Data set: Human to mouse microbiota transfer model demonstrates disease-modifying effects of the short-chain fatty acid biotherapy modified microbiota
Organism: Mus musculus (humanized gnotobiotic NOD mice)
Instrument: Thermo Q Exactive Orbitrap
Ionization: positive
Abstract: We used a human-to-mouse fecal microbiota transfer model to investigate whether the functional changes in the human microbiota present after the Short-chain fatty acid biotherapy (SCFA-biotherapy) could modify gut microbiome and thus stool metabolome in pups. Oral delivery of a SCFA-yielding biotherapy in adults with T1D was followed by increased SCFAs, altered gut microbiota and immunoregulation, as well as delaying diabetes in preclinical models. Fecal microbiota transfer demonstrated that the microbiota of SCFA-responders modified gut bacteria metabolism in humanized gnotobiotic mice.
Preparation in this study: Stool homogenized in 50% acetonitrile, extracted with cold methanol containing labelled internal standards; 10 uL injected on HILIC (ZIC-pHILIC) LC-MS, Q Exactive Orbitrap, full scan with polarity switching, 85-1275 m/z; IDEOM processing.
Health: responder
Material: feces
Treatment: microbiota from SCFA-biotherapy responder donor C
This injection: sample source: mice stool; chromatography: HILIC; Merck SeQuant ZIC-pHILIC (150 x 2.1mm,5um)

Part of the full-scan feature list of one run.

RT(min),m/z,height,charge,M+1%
11.05,150.0898,1.2e6,-,-
11.05,397.1608,1.1e6,-,-
11.05,155.0819,1.0e6,-,-
11.07,236.0672,2.3e6,-,-
11.07,384.1887,1.9e6,-,-
11.07,359.1450,1.7e6,-,-
11.07,152.0709,1.6e6,-,-
11.07,278.1501,1.4e6,-,-
11.08,183.0747,5.1e6,-,-
11.08,278.0891,5.1e6,-,-
11.08,178.0718,3.9e6,-,-
11.08,174.1242,3.0e6,-,-
11.08,187.0719,2.8e6,-,-
11.08,226.0726,2.3e6,-,-
11.08,322.1761,2.1e6,-,-
11.08,243.0980,1.9e6,-,-
11.08,297.1812,1.7e6,-,-
11.08,92.1104,1.5e6,-,-
11.08,376.1942,1.2e6,-,-
11.08,411.1871,1.2e6,-,-
11.08,282.1087,1.1e6,-,-
11.10,252.0868,3.3e6,-,-
11.10,238.0825,2.1e6,-,-
11.10,344.1333,1.6e6,-,-
11.10,371.1830,1.5e6,-,-
11.10,300.1063,1.4e6,-,-
11.10,231.0856,1.4e6,-,-
11.10,316.1523,1.3e6,-,-
11.10,144.9825,1.0e6,-,-
11.10,226.0152,9.6e5,-,-
11.10,280.1180,9.6e5,-,-
11.11,239.1029,2.8e6,-,-
11.11,299.1730,1.6e6,-,-
11.11,118.1014,1.4e6,-,-
11.11,121.0399,9.7e5,-,-
11.13,325.1384,3.2e6,-,-
11.13,331.1003,2.2e6,-,-
11.13,118.0772,1.8e6,-,-
11.13,170.0928,1.3e6,-,-
11.13,280.1048,1.1e6,-,-
11.14,304.1589,4.6e6,-,-
11.14,273.1080,3.2e6,-,-
11.14,346.0920,9.5e5,-,-
11.14,350.1710,9.4e5,-,-
11.16,292.1656,2.3e6,-,-
11.16,315.1564,1.9e6,-,-
11.16,118.0979,1.7e6,-,-
11.16,285.1441,1.6e6,-,-
11.16,372.1808,1.5e6,-,-
11.16,180.1161,1.4e6,-,-
11.16,469.2668,1.0e6,-,-
11.16,440.2058,9.3e5,-,-
11.17,225.0814,4.3e6,-,-
11.17,344.1496,2.5e6,-,-
11.19,203.1397,1.8e6,-,-
11.19,274.1287,1.5e6,-,-
11.19,266.1599,1.4e6,-,-
11.19,364.1986,1.2e6,-,-
11.19,277.1038,1.1e6,-,-
11.19,191.1033,1.1e6,-,-
11.20,213.1238,2.4e6,-,-
11.20,191.0491,1.6e6,-,-
11.20,268.0425,1.3e6,-,-
11.20,245.1864,1.2e6,-,-
11.20,199.1085,1.1e6,-,-
11.20,380.1817,1.0e6,-,-
11.22,439.2557,3.1e6,1,26
11.22,259.0796,1.8e6,-,-
11.22,114.0552,1.1e6,-,-
11.22,281.1620,1.0e6,-,-
11.22,228.1235,9.9e5,-,-
11.23,118.0718,1.9e6,-,-
11.23,301.1401,1.6e6,-,-
11.23,312.1267,1.4e6,-,-
11.23,184.0371,1.1e6,-,-
11.25,265.1550,3.3e6,-,-
11.25,236.1285,2.7e6,-,-
11.25,339.1690,1.2e6,-,-
11.25,298.1144,1.0e6,-,-
11.25,237.0871,9.6e5,-,-
11.27,195.1135,2.2e6,-,-
11.27,238.1292,1.8e6,-,-
11.27,211.0949,1.6e6,-,-
11.27,328.1388,1.4e6,-,-
11.27,385.1602,1.3e6,-,-
11.27,367.1501,1.3e6,-,-
11.28,219.1345,5.2e6,-,-
11.28,188.1035,4.9e6,-,-
11.28,144.1022,4.1e6,-,-
11.28,171.0769,2.1e6,-,-
11.28,104.1070,1.9e6,-,-
11.28,119.0554,1.7e6,-,-
11.28,353.1343,1.2e6,-,-
11.30,219.0866,2.3e6,-,-
11.30,324.1926,1.6e6,-,-
11.30,287.1621,1.4e6,-,-
11.30,172.0973,1.3e6,-,-
11.30,222.0203,1.2e6,-,-
11.30,494.1805,1.0e6,-,-
11.30,194.0824,9.9e5,-,-
